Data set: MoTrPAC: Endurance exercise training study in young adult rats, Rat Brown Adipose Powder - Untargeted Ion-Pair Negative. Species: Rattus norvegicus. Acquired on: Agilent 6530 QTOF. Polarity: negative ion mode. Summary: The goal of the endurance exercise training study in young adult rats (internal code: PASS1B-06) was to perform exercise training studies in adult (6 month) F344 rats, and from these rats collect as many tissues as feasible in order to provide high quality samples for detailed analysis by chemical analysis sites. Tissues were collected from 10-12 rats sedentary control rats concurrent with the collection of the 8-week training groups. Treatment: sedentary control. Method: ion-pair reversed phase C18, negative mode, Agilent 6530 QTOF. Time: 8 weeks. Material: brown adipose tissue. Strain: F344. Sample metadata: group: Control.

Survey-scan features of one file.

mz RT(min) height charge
458.967 0.20 2.4e3 -
362.292 0.21 2.7e3 -
562.984 0.30 2.7e3 -
87.046 0.31 2.9e3 -
562.976 0.41 2.4e3 -
616.933 0.43 3.2e3 -
210.925 0.45 2.5e3 -
638.966 0.51 2.7e3 -
235.979 0.56 2.6e3 -
494.935 0.58 2.7e3 -
610.905 0.60 2.6e3 -
173.013 0.60 2.4e3 -
534.920 0.68 4.1e3 -
616.931 0.70 4.0e3 -
368.916 0.75 3.2e3 -
634.885 0.78 2.4e3 -
618.915 0.81 2.5e3 -
552.892 0.83 2.7e3 -
616.934 0.86 3.0e3 -
216.854 0.88 2.7e3 -
116.929 0.90 1.1e4 -
656.956 0.90 2.4e3 -
744.968 1.01 6.9e3 -
1054.984 1.01 5.7e3 -
1172.962 1.03 9.1e3 -
952.938 1.08 5.6e3 -
1089.925 1.09 8.8e3 -
396.992 1.09 8.4e3 -
1116.935 1.09 6.7e3 -
902.966 1.09 3.0e3 -
1172.876 1.11 1.4e4 -
1090.871 1.11 1.3e4 -
879.939 1.11 1.2e4 1
548.915 1.11 1.2e4 -
798.930 1.11 1.1e4 -
700.952 1.11 1.1e4 -
1090.930 1.11 1.0e4 -
1008.865 1.11 9.8e3 -
1010.998 1.11 9.6e3 -
896.911 1.11 9.6e3 -
1172.930 1.11 9.5e3 -
646.896 1.11 9.5e3 -
1173.003 1.11 9.3e3 1
831.014 1.11 9.1e3 -
1186.853 1.11 8.9e3 -
1164.958 1.11 8.8e3 1
1082.953 1.11 8.7e3 1
1048.939 1.11 8.5e3 1
828.880 1.11 8.5e3 -
716.926 1.11 8.4e3 -
1000.947 1.11 8.3e3 -
1179.936 1.11 8.2e3 1
254.975 1.11 8.2e3 -
1146.927 1.11 7.9e3 -
1196.905 1.11 7.8e3 -
1187.921 1.11 7.7e3 -
1008.927 1.11 7.7e3 -
1081.956 1.11 7.7e3 -
1130.946 1.11 7.6e3 1
991.952 1.11 7.4e3 -
814.904 1.11 7.3e3 -
452.934 1.11 7.0e3 -
1163.945 1.11 6.9e3 -
999.950 1.11 6.8e3 -
1158.908 1.11 6.5e3 -
1139.433 1.11 6.5e3 -
1065.911 1.11 6.4e3 -
602.971 1.11 6.4e3 -
586.000 1.11 6.3e3 1
1016.921 1.11 6.0e3 -
1104.852 1.11 6.0e3 -
1032.960 1.11 5.8e3 1
950.957 1.11 5.7e3 -
924.863 1.11 5.7e3 -
1064.920 1.11 4.8e3 -
1065.974 1.11 4.8e3 -
1132.445 1.11 4.8e3 2
1174.881 1.11 4.5e3 -
1106.849 1.11 4.5e3 -
1028.973 1.11 4.3e3 -
520.967 1.11 4.2e3 -
701.032 1.11 3.6e3 -
1016.979 1.11 3.5e3 -
767.063 1.11 3.5e3 -
963.017 1.11 3.5e3 -
1041.455 1.11 3.4e3 -
1088.994 1.11 3.4e3 -
669.083 1.11 3.1e3 -
487.018 1.13 1.2e4 -
569.023 1.13 1.2e4 -
618.946 1.13 8.6e3 -
1075.022 1.13 8.2e3 -
1196.963 1.13 6.4e3 -
912.021 1.13 5.7e3 -
354.954 1.13 5.4e3 -
1123.456 1.13 5.1e3 -
865.043 1.13 4.4e3 -
783.038 1.13 4.1e3 -
918.943 1.13 3.7e3 -
1170.998 1.13 3.5e3 -
881.016 1.13 3.4e3 -
154.062 1.18 1.0e4 -
217.003 1.19 7.3e3 -
116.929 1.19 3.9e3 -
981.020 1.19 3.9e3 -
239.077 1.21 1.2e4 -
88.041 1.21 5.3e3 -
131.046 1.23 1.3e4 -
242.080 1.23 1.1e4 -
402.165 1.23 9.9e3 -
325.126 1.23 7.1e3 1
127.052 1.23 3.2e3 -
286.978 1.24 3.8e3 -
537.141 1.24 3.5e3 -
537.005 1.24 2.7e3 -
459.142 1.24 2.6e3 -
964.137 1.26 1.4e4 -
839.122 1.26 1.4e4 -
589.093 1.26 1.2e4 1
714.108 1.26 7.5e3 -
111.948 1.26 3.8e3 -
339.064 1.26 3.7e3 -
628.062 1.26 3.7e3 -
521.033 1.26 3.2e3 -
741.145 1.28 1.2e4 -
616.130 1.28 1.2e4 1
1189.657 1.28 7.0e3 -
993.174 1.28 5.8e3 -
503.048 1.28 4.6e3 -
394.103 1.28 4.2e3 -
998.241 1.28 3.1e3 -
743.144 1.28 3.0e3 -
376.036 1.28 2.8e3 -
299.103 1.29 5.7e3 -
304.071 1.29 5.6e3 -
491.114 1.29 3.9e3 -
916.242 1.29 3.0e3 -
666.211 1.29 2.8e3 -
81.955 1.29 2.6e3 -
286.060 1.31 5.4e3 -
595.149 1.33 2.7e3 -
366.107 1.34 1.1e4 -
310.127 1.34 1.1e4 -
118.052 1.34 9.0e3 -
387.165 1.34 8.2e3 -
426.130 1.34 7.4e3 -
1045.011 1.34 6.5e3 -
277.061 1.34 5.0e3 -
454.136 1.34 4.6e3 -
174.090 1.34 4.0e3 -
392.090 1.34 3.3e3 -
298.115 1.34 3.2e3 -
89.025 1.34 2.6e3 -
131.083 1.34 2.3e3 -
556.213 1.36 7.6e3 -
114.057 1.36 7.1e3 -
472.178 1.36 4.8e3 -
283.115 1.36 4.5e3 -
393.090 1.36 3.7e3 -
294.025 1.36 2.4e3 -
157.039 1.36 2.4e3 -
582.186 1.38 1.4e4 -
98.008 1.38 1.2e4 -
395.104 1.38 4.7e3 -
169.008 1.38 3.9e3 -
271.106 1.38 3.6e3 -
341.110 1.38 3.5e3 -
139.986 1.38 3.4e3 -
441.109 1.38 3.2e3 -
255.110 1.39 1.3e4 -
173.094 1.39 1.3e4 -
598.190 1.39 8.2e3 -
59.015 1.39 8.1e3 -
313.130 1.39 5.8e3 -
683.234 1.39 3.3e3 -
594.214 1.39 3.1e3 -
552.168 1.41 9.9e3 -
307.074 1.41 5.2e3 -
781.256 1.41 3.8e3 -
735.232 1.41 3.7e3 -
425.148 1.41 2.7e3 -
299.139 1.43 1.1e4 1
281.031 1.43 1.1e4 -
168.043 1.43 9.2e3 -
464.098 1.43 8.9e3 -
359.158 1.43 6.5e3 -
211.002 1.43 5.7e3 -
112.988 1.43 5.4e3 -
605.117 1.43 4.6e3 -
346.059 1.43 4.1e3 -
506.145 1.43 4.1e3 -
647.163 1.43 3.9e3 -
383.098 1.43 3.8e3 -
352.021 1.43 3.5e3 -
448.094 1.43 3.5e3 -
103.041 1.43 3.2e3 -
255.132 1.44 1.1e4 1
279.073 1.44 9.7e3 1
173.010 1.44 9.3e3 -
121.089 1.44 6.9e3 -
